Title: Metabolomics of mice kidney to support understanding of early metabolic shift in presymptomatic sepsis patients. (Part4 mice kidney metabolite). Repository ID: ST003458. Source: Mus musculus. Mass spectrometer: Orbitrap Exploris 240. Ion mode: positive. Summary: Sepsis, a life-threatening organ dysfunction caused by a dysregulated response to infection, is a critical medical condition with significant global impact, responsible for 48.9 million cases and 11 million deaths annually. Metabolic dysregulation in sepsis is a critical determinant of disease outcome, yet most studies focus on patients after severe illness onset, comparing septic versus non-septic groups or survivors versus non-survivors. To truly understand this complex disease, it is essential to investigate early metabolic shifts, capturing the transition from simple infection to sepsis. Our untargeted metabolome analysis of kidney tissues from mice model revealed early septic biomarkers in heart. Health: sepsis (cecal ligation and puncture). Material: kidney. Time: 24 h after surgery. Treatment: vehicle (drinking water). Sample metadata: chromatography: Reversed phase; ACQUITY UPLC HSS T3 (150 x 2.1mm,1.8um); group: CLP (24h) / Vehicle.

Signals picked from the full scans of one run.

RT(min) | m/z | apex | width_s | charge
6.14 | 401.252 | 8.7e5 | 3 | -
6.14 | 225.121 | 7.9e5 | 4 | -
6.14 | 576.337 | 6.5e5 | 3 | -
6.14 | 257.093 | 6.1e5 | 4 | -
6.14 | 815.463 | 5.1e5 | 3 | 1
6.14 | 656.680 | 4.7e5 | 3 | -
6.14 | 533.303 | 4.7e5 | 5 | 3
6.14 | 279.101 | 4.4e5 | 3 | -
6.14 | 345.213 | 4.4e5 | 3 | -
6.14 | 600.856 | 4.0e5 | 3 | -
6.14 | 285.124 | 3.7e5 | 3 | -
6.14 | 416.287 | 3.3e5 | 3 | -
6.14 | 727.373 | 3.2e5 | 3 | -
6.14 | 700.363 | 3.1e5 | 3 | -
6.14 | 320.164 | 3.0e5 | 5 | -
6.14 | 396.213 | 2.9e5 | 3 | -
6.14 | 493.306 | 2.7e5 | 3 | -
6.14 | 150.058 | 2.6e5 | 7 | -
6.15 | 262.119 | 1.7e6 | 3 | -
6.15 | 640.839 | 1.6e6 | 3 | 2
6.15 | 283.176 | 1.6e6 | 3 | -
6.15 | 556.831 | 1.4e6 | 3 | 2
6.15 | 414.236 | 1.3e6 | 3 | 3
6.15 | 514.090 | 1.1e6 | 3 | -
6.15 | 557.294 | 9.7e5 | 3 | -
6.15 | 513.839 | 9.2e5 | 3 | 2
6.15 | 585.292 | 9.1e5 | 3 | 3
6.15 | 602.334 | 7.6e5 | 3 | 2
6.15 | 549.807 | 6.8e5 | 3 | -
6.15 | 314.181 | 6.0e5 | 3 | -
6.15 | 501.282 | 6.0e5 | 3 | -
6.15 | 245.092 | 5.5e5 | 3 | -
6.15 | 247.129 | 5.4e5 | 3 | -
6.15 | 508.276 | 4.9e5 | 3 | -
6.15 | 415.303 | 4.4e5 | 4 | -
6.15 | 297.154 | 4.4e5 | 3 | -
6.15 | 492.298 | 4.4e5 | 4 | -
6.15 | 288.192 | 4.2e5 | 2 | -
6.15 | 324.190 | 3.8e5 | 4 | -
6.15 | 474.328 | 3.8e5 | 3 | -
6.15 | 527.356 | 3.6e5 | 3 | -
6.15 | 579.276 | 3.6e5 | 5 | -
6.15 | 171.113 | 3.5e5 | 3 | -
6.15 | 563.797 | 2.9e5 | 3 | -
6.15 | 433.302 | 2.9e5 | 5 | -
6.15 | 515.330 | 2.9e5 | 4 | -
6.15 | 407.228 | 2.6e5 | 3 | -
6.15 | 514.591 | 2.6e5 | 3 | -
6.15 | 445.636 | 2.4e5 | 6 | -
6.16 | 146.060 | 1.5e6 | 3 | -
6.16 | 227.079 | 1.4e6 | 3 | -
6.16 | 336.232 | 1.3e6 | 3 | 2
6.16 | 331.198 | 1.3e6 | 3 | -
6.16 | 130.086 | 1.0e6 | 3 | -
6.16 | 644.336 | 9.7e5 | 2 | -
6.16 | 387.296 | 7.4e5 | 4 | -
6.16 | 257.173 | 7.3e5 | 3 | -
6.16 | 283.129 | 7.0e5 | 3 | -
6.16 | 405.217 | 6.9e5 | 3 | -
6.16 | 582.349 | 6.5e5 | 3 | -
6.16 | 510.261 | 6.2e5 | 3 | -
6.16 | 483.315 | 6.0e5 | 5 | -
6.16 | 420.751 | 5.7e5 | 3 | -
6.16 | 443.754 | 5.3e5 | 3 | 2
6.16 | 456.318 | 5.1e5 | 3 | -
6.16 | 72.081 | 5.0e5 | 3 | -
6.16 | 305.022 | 4.6e5 | 3 | -
6.16 | 671.457 | 4.6e5 | 3 | -
6.16 | 159.092 | 4.5e5 | 3 | -
6.16 | 251.137 | 4.4e5 | 10 | -
6.16 | 462.337 | 4.2e5 | 4 | -
6.16 | 405.252 | 4.1e5 | 5 | -
6.16 | 390.143 | 4.1e5 | 3 | -
6.16 | 419.244 | 3.8e5 | 3 | -
6.16 | 185.165 | 3.6e5 | 3 | -
6.16 | 482.309 | 3.2e5 | 4 | -
6.16 | 396.177 | 2.7e5 | 3 | -
6.16 | 571.333 | 2.7e5 | 3 | -
6.16 | 269.126 | 2.5e5 | 5 | -
6.17 | 368.229 | 1.7e6 | 3 | 1
6.17 | 487.324 | 1.3e6 | 3 | 1
6.17 | 373.245 | 9.8e5 | 5 | 1
6.17 | 613.885 | 8.6e5 | 3 | 2
6.17 | 477.329 | 8.3e5 | 4 | -
6.17 | 201.123 | 7.5e5 | 5 | -
6.17 | 377.714 | 6.6e5 | 3 | -
6.17 | 554.797 | 6.2e5 | 3 | 2
6.17 | 384.224 | 6.0e5 | 3 | 2
6.17 | 528.278 | 5.9e5 | 3 | -
6.17 | 370.200 | 4.1e5 | 3 | -
6.17 | 542.294 | 3.6e5 | 4 | -
6.17 | 535.796 | 3.2e5 | 3 | -
6.17 | 669.431 | 3.0e5 | 4 | -
6.17 | 395.227 | 2.9e5 | 3 | -
6.17 | 199.058 | 2.4e5 | 6 | -
6.19 | 290.171 | 1.8e6 | 3 | 1
6.19 | 312.153 | 1.7e6 | 3 | 1
6.19 | 269.147 | 1.4e6 | 3 | -
6.19 | 434.256 | 1.4e6 | 3 | 2
6.19 | 134.081 | 6.9e5 | 5 | -
6.19 | 192.069 | 6.6e5 | 3 | -
6.19 | 144.065 | 6.3e5 | 3 | -
6.19 | 445.246 | 5.5e5 | 3 | -
6.19 | 577.338 | 5.2e5 | 3 | -
6.19 | 455.241 | 3.7e5 | 3 | -
6.19 | 351.237 | 3.6e5 | 3 | -
6.19 | 572.349 | 3.4e5 | 3 | -
6.19 | 867.505 | 3.0e5 | 3 | -
6.20 | 259.105 | 1.6e6 | 3 | -
6.20 | 497.233 | 1.3e6 | 3 | 1
6.20 | 475.251 | 1.2e6 | 3 | -
6.20 | 117.055 | 1.1e6 | 5 | -
6.20 | 439.267 | 1.0e6 | 3 | -
6.20 | 296.158 | 9.0e5 | 3 | -
6.20 | 185.128 | 7.9e5 | 3 | -
6.20 | 671.374 | 7.8e5 | 3 | -
6.20 | 329.224 | 7.1e5 | 3 | 2
6.20 | 416.756 | 6.1e5 | 3 | -
6.20 | 410.720 | 5.8e5 | 3 | -
6.20 | 500.295 | 5.6e5 | 3 | 2
6.20 | 448.746 | 5.5e5 | 3 | 2
6.20 | 444.318 | 5.2e5 | 3 | -
6.20 | 346.180 | 5.1e5 | 3 | -
6.20 | 470.772 | 5.0e5 | 3 | 2
6.20 | 361.208 | 4.3e5 | 5 | -
6.20 | 429.234 | 4.1e5 | 3 | -
6.20 | 209.138 | 3.0e5 | 4 | -
6.20 | 421.763 | 2.9e5 | 3 | -
6.20 | 173.092 | 2.8e5 | 4 | -
6.21 | 294.145 | 1.4e6 | 3 | -
6.21 | 594.846 | 1.4e6 | 3 | 2
6.21 | 289.116 | 1.3e6 | 4 | -
6.21 | 502.251 | 1.0e6 | 3 | 1
6.21 | 326.169 | 9.3e5 | 4 | -
6.21 | 473.761 | 9.3e5 | 3 | 2
6.21 | 692.918 | 7.2e5 | 3 | 2
6.21 | 316.127 | 4.6e5 | 3 | -
6.21 | 735.403 | 4.2e5 | 3 | -
6.21 | 401.203 | 4.0e5 | 3 | -
6.21 | 393.727 | 3.8e5 | 3 | -
6.22 | 599.391 | 1.9e6 | 3 | 1
6.22 | 265.122 | 1.8e6 | 3 | -
6.22 | 424.217 | 1.8e6 | 3 | 1
6.22 | 462.890 | 1.7e6 | 3 | 3
6.22 | 693.832 | 1.6e6 | 3 | 2
6.22 | 243.134 | 1.5e6 | 3 | -
6.22 | 472.240 | 9.7e5 | 3 | 1
6.22 | 580.333 | 9.6e5 | 3 | 2
6.22 | 300.700 | 9.5e5 | 3 | 2
6.22 | 261.144 | 9.5e5 | 3 | -
6.22 | 371.229 | 8.1e5 | 3 | -
6.22 | 696.386 | 6.8e5 | 3 | 2
6.22 | 593.345 | 6.4e5 | 3 | 3
6.22 | 394.197 | 6.2e5 | 3 | -
6.22 | 501.972 | 5.8e5 | 3 | -
6.22 | 407.266 | 4.5e5 | 3 | -
6.22 | 293.117 | 4.5e5 | 3 | -
6.22 | 458.296 | 3.8e5 | 2 | -
6.22 | 391.237 | 2.6e5 | 3 | -
6.22 | 549.830 | 2.4e5 | 4 | -
6.23 | 233.150 | 1.9e6 | 3 | -
6.23 | 308.197 | 1.8e6 | 3 | -
6.23 | 472.325 | 1.6e6 | 3 | 1
6.23 | 658.313 | 1.3e6 | 3 | 2
6.23 | 509.793 | 1.3e6 | 3 | 2
6.23 | 328.708 | 1.2e6 | 3 | 2
6.23 | 584.377 | 1.0e6 | 3 | -
6.23 | 456.269 | 9.6e5 | 3 | 2
6.23 | 439.211 | 9.2e5 | 3 | 3
6.23 | 292.692 | 7.6e5 | 3 | -
6.23 | 584.346 | 7.3e5 | 3 | 2
6.23 | 656.409 | 6.6e5 | 3 | -
6.23 | 228.134 | 4.9e5 | 5 | -
6.23 | 430.266 | 4.7e5 | 3 | -
6.23 | 335.218 | 4.2e5 | 5 | -
6.23 | 461.201 | 4.0e5 | 3 | -
6.23 | 453.233 | 3.2e5 | 4 | -
6.23 | 517.594 | 3.1e5 | 3 | -
6.23 | 357.213 | 3.1e5 | 11 | -
6.23 | 389.900 | 2.9e5 | 2 | -
6.23 | 374.238 | 2.5e5 | 3 | -
6.24 | 290.171 | 1.3e6 | 3 | -
6.24 | 485.269 | 1.3e6 | 3 | 2
6.24 | 340.151 | 1.1e6 | 3 | 2
6.24 | 331.198 | 8.9e5 | 3 | -
6.24 | 389.240 | 8.6e5 | 3 | -
6.24 | 463.764 | 7.0e5 | 4 | 2
6.24 | 346.137 | 6.8e5 | 3 | -
6.24 | 411.221 | 6.3e5 | 3 | -
6.24 | 360.202 | 5.8e5 | 3 | -
6.24 | 647.397 | 5.6e5 | 3 | 3
6.24 | 679.295 | 5.2e5 | 3 | -
6.24 | 353.180 | 4.6e5 | 3 | -
6.24 | 396.706 | 4.3e5 | 3 | -
6.24 | 338.171 | 3.3e5 | 2 | -
6.24 | 466.267 | 3.3e5 | 3 | -
6.24 | 612.662 | 3.2e5 | 3 | -
6.24 | 678.847 | 2.8e5 | 3 | -
6.25 | 324.156 | 1.1e6 | 4 | -
6.25 | 576.828 | 1.1e6 | 3 | 2
6.25 | 278.197 | 9.0e5 | 3 | -
6.25 | 250.681 | 8.4e5 | 3 | -
6.25 | 555.387 | 7.7e5 | 3 | -
6.25 | 673.425 | 7.6e5 | 3 | -
6.25 | 543.332 | 6.3e5 | 2 | -
6.25 | 384.888 | 5.6e5 | 2 | 3
6.25 | 688.404 | 5.6e5 | 3 | -
6.25 | 147.076 | 5.5e5 | 3 | -
6.25 | 354.200 | 4.6e5 | 3 | -
6.25 | 285.124 | 4.4e5 | 2 | -
6.25 | 614.797 | 4.2e5 | 3 | 2
6.25 | 397.207 | 4.2e5 | 3 | -
6.25 | 289.160 | 3.9e5 | 3 | -
6.25 | 288.155 | 3.6e5 | 3 | -
6.25 | 348.213 | 2.5e5 | 3 | -
6.26 | 239.137 | 1.7e6 | 3 | -
6.26 | 314.207 | 1.0e6 | 3 | -
6.26 | 332.218 | 8.7e5 | 3 | -
6.26 | 484.759 | 7.5e5 | 2 | -
6.26 | 692.741 | 7.0e5 | 3 | 3
6.26 | 343.198 | 5.2e5 | 4 | -
6.26 | 413.201 | 4.8e5 | 3 | -
6.26 | 157.133 | 4.7e5 | 3 | -
6.26 | 410.201 | 4.5e5 | 5 | -
6.26 | 317.111 | 3.8e5 | 3 | -
6.26 | 879.477 | 3.7e5 | 3 | -
6.26 | 604.831 | 3.6e5 | 3 | -
6.26 | 419.740 | 3.5e5 | 4 | -
6.26 | 582.847 | 3.5e5 | 3 | 2
6.26 | 426.238 | 3.2e5 | 3 | 3
6.26 | 473.272 | 3.2e5 | 3 | -
6.26 | 391.198 | 3.0e5 | 2 | -
6.26 | 600.278 | 2.4e5 | 3 | -
6.27 | 508.272 | 1.6e6 | 3 | 3
6.27 | 336.203 | 9.5e5 | 3 | 1
6.27 | 282.142 | 8.9e5 | 5 | -
6.27 | 761.905 | 6.1e5 | 3 | -
6.27 | 579.325 | 5.6e5 | 3 | -
6.27 | 709.959 | 5.5e5 | 3 | -
6.27 | 460.313 | 5.4e5 | 3 | -
6.27 | 260.161 | 4.7e5 | 5 | -
6.27 | 492.779 | 4.3e5 | 3 | 2
6.27 | 423.260 | 3.8e5 | 3 | 1
6.27 | 473.642 | 3.5e5 | 3 | 3
6.27 | 444.245 | 3.1e5 | 3 | -
6.27 | 592.347 | 3.1e5 | 6 | 2
6.27 | 391.219 | 3.0e5 | 3 | -
6.27 | 530.295 | 2.7e5 | 5 | -
6.27 | 396.212 | 2.6e5 | 3 | -
6.27 | 663.889 | 2.6e5 | 3 | -
6.27 | 458.263 | 2.4e5 | 5 | -
6.28 | 634.342 | 1.1e6 | 3 | 2
6.28 | 432.733 | 9.0e5 | 3 | -
6.28 | 435.780 | 6.6e5 | 3 | -
6.28 | 423.231 | 5.6e5 | 3 | 3
6.28 | 513.340 | 4.6e5 | 3 | -
6.28 | 446.743 | 4.5e5 | 3 | -
6.28 | 209.138 | 4.4e5 | 3 | -
6.28 | 502.324 | 3.6e5 | 3 | -
6.28 | 591.336 | 3.5e5 | 3 | -
6.28 | 388.219 | 2.8e5 | 3 | -
6.30 | 304.187 | 1.7e6 | 3 | 1
6.30 | 555.315 | 1.6e6 | 3 | 2
6.30 | 320.164 | 1.5e6 | 3 | -
6.30 | 326.169 | 1.1e6 | 3 | -
6.30 | 370.743 | 1.0e6 | 3 | 2
6.30 | 483.620 | 9.0e5 | 3 | 3
6.30 | 451.267 | 8.3e5 | 3 | -
6.30 | 381.211 | 7.9e5 | 3 | -
6.30 | 297.143 | 7.8e5 | 4 | -
6.30 | 379.232 | 6.3e5 | 3 | 2
6.30 | 342.146 | 6.3e5 | 3 | -
6.30 | 356.224 | 5.8e5 | 3 | 2
6.30 | 632.309 | 4.9e5 | 3 | 2
6.30 | 396.698 | 4.8e5 | 3 | -
6.30 | 215.139 | 4.6e5 | 3 | -
6.30 | 625.337 | 4.5e5 | 4 | -
6.30 | 488.321 | 2.9e5 | 4 | -
6.30 | 725.428 | 2.8e5 | 3 | -
6.30 | 501.339 | 2.7e5 | 3 | -
6.30 | 524.266 | 2.5e5 | 3 | -
6.30 | 189.123 | 2.4e5 | 4 | -
6.31 | 750.373 | 1.8e6 | 3 | 2
6.31 | 430.266 | 1.4e6 | 3 | -
6.31 | 293.150 | 1.4e6 | 3 | -
6.31 | 492.318 | 1.3e6 | 3 | -
6.31 | 606.323 | 1.3e6 | 3 | 2
6.31 | 332.182 | 1.2e6 | 3 | -
6.31 | 358.207 | 7.4e5 | 3 | -
6.31 | 532.292 | 7.3e5 | 3 | 3
6.31 | 354.164 | 5.9e5 | 3 | -
6.31 | 316.187 | 5.5e5 | 3 | -
6.31 | 383.190 | 4.8e5 | 3 | -
6.31 | 386.757 | 4.8e5 | 2 | -
6.31 | 797.936 | 4.2e5 | 3 | -
6.31 | 227.175 | 3.9e5 | 5 | -
6.31 | 571.305 | 2.7e5 | 3 | -
6.32 | 441.788 | 1.7e6 | 4 | 2
6.32 | 532.371 | 1.4e6 | 2 | -
6.32 | 481.941 | 1.0e6 | 3 | 3
6.32 | 610.347 | 9.0e5 | 3 | -
6.32 | 722.408 | 7.6e5 | 3 | -
6.32 | 743.456 | 6.4e5 | 3 | 3
6.32 | 539.302 | 5.4e5 | 3 | 3
6.32 | 390.225 | 5.3e5 | 5 | -
6.32 | 630.394 | 5.0e5 | 3 | -
6.32 | 648.682 | 5.0e5 | 3 | 3
6.32 | 269.126 | 4.5e5 | 3 | -
6.32 | 581.335 | 3.8e5 | 3 | -
6.32 | 294.861 | 3.7e5 | 3 | -
6.32 | 535.322 | 2.8e5 | 4 | -
6.32 | 160.097 | 2.7e5 | 3 | -
6.32 | 169.086 | 2.6e5 | 5 | -
6.32 | 549.337 | 2.6e5 | 3 | -
6.33 | 239.137 | 1.6e6 | 3 | -
6.33 | 330.143 | 1.3e6 | 3 | -
6.33 | 687.034 | 1.3e6 | 3 | 3
6.33 | 389.239 | 1.2e6 | 3 | -
6.33 | 289.116 | 9.5e5 | 3 | -
6.33 | 318.166 | 8.1e5 | 3 | -
6.33 | 554.312 | 7.6e5 | 3 | 3
6.33 | 132.102 | 6.7e5 | 3 | -
6.33 | 467.562 | 6.6e5 | 3 | 3
6.33 | 322.174 | 6.3e5 | 5 | -
6.33 | 185.165 | 6.1e5 | 3 | -
6.33 | 359.265 | 5.9e5 | 3 | -
6.33 | 606.790 | 5.4e5 | 3 | 2
6.33 | 624.015 | 5.1e5 | 3 | 3
6.33 | 331.095 | 4.9e5 | 3 | -
6.33 | 547.300 | 4.7e5 | 2 | -
6.33 | 104.071 | 4.5e5 | 3 | -
6.33 | 642.315 | 4.2e5 | 3 | -
6.33 | 879.149 | 4.2e5 | 3 | -
6.33 | 232.168 | 4.0e5 | 3 | -
6.33 | 338.171 | 4.0e5 | 3 | -
6.33 | 474.329 | 3.7e5 | 3 | -
6.33 | 416.250 | 3.1e5 | 4 | -
6.33 | 663.399 | 3.0e5 | 3 | -
6.34 | 295.165 | 1.8e6 | 3 | -
6.34 | 264.181 | 1.1e6 | 3 | -
6.34 | 659.614 | 1.0e6 | 3 | -
6.34 | 488.788 | 8.3e5 | 3 | -
6.34 | 380.218 | 8.1e5 | 3 | -
6.34 | 452.730 | 8.1e5 | 3 | -
6.34 | 626.388 | 7.6e5 | 3 | 1
6.34 | 659.864 | 7.5e5 | 3 | -
6.34 | 666.388 | 7.5e5 | 3 | 2
6.34 | 411.222 | 6.6e5 | 3 | -
6.34 | 596.790 | 6.1e5 | 3 | -
6.34 | 612.845 | 6.1e5 | 3 | -
6.34 | 538.323 | 6.1e5 | 3 | -
6.34 | 593.780 | 5.5e5 | 3 | 2
6.34 | 498.254 | 3.6e5 | 3 | -
6.34 | 183.102 | 3.4e5 | 5 | -
6.34 | 492.296 | 2.8e5 | 5 | -
6.34 | 393.213 | 2.6e5 | 3 | -
6.35 | 528.861 | 7.2e5 | 3 | 2
6.35 | 570.312 | 5.7e5 | 3 | -
6.35 | 478.254 | 5.3e5 | 3 | 3
6.35 | 372.214 | 5.1e5 | 3 | -
6.35 | 558.280 | 3.5e5 | 4 | -
6.35 | 330.202 | 3.3e5 | 4 | -
6.35 | 717.382 | 3.1e5 | 3 | 2
6.35 | 397.245 | 3.0e5 | 7 | -
6.35 | 353.722 | 2.6e5 | 3 | -
6.36 | 130.159 | 2.0e6 | 3 | -
6.36 | 460.240 | 1.4e6 | 3 | -
6.36 | 685.425 | 1.3e6 | 3 | 1
6.36 | 343.216 | 1.1e6 | 3 | 2
6.36 | 407.767 | 1.1e6 | 2 | -
6.36 | 573.814 | 1.0e6 | 3 | 2
6.36 | 292.129 | 9.9e5 | 3 | -
6.36 | 517.269 | 7.3e5 | 3 | 2
6.36 | 726.894 | 6.9e5 | 3 | 2
6.36 | 199.144 | 5.5e5 | 3 | -
6.36 | 609.328 | 5.3e5 | 3 | -
6.36 | 421.281 | 5.1e5 | 5 | -
6.36 | 460.274 | 4.4e5 | 3 | -
6.36 | 613.700 | 4.1e5 | 3 | -
6.36 | 482.223 | 4.1e5 | 3 | -
6.36 | 436.285 | 3.8e5 | 3 | -
6.36 | 449.288 | 3.6e5 | 4 | -
6.36 | 345.213 | 2.8e5 | 5 | -
6.36 | 418.265 | 2.7e5 | 4 | -
6.36 | 172.133 | 2.5e5 | 3 | -
6.36 | 653.355 | 2.5e5 | 3 | -
6.37 | 486.243 | 1.8e6 | 3 | 2
6.37 | 716.967 | 1.7e6 | 3 | 2
6.37 | 327.201 | 1.6e6 | 3 | -
6.37 | 620.375 | 1.5e6 | 3 | 1
6.37 | 187.108 | 1.3e6 | 3 | -
6.37 | 847.455 | 1.3e6 | 3 | 2
6.37 | 695.420 | 1.2e6 | 3 | 1
6.37 | 401.240 | 1.1e6 | 3 | -
6.37 | 474.293 | 7.3e5 | 3 | 1
6.37 | 881.521 | 7.1e5 | 3 | 1
6.37 | 444.318 | 6.9e5 | 5 | 1
6.37 | 584.377 | 6.5e5 | 3 | -
6.37 | 627.837 | 6.5e5 | 3 | -
6.37 | 346.180 | 5.8e5 | 3 | -
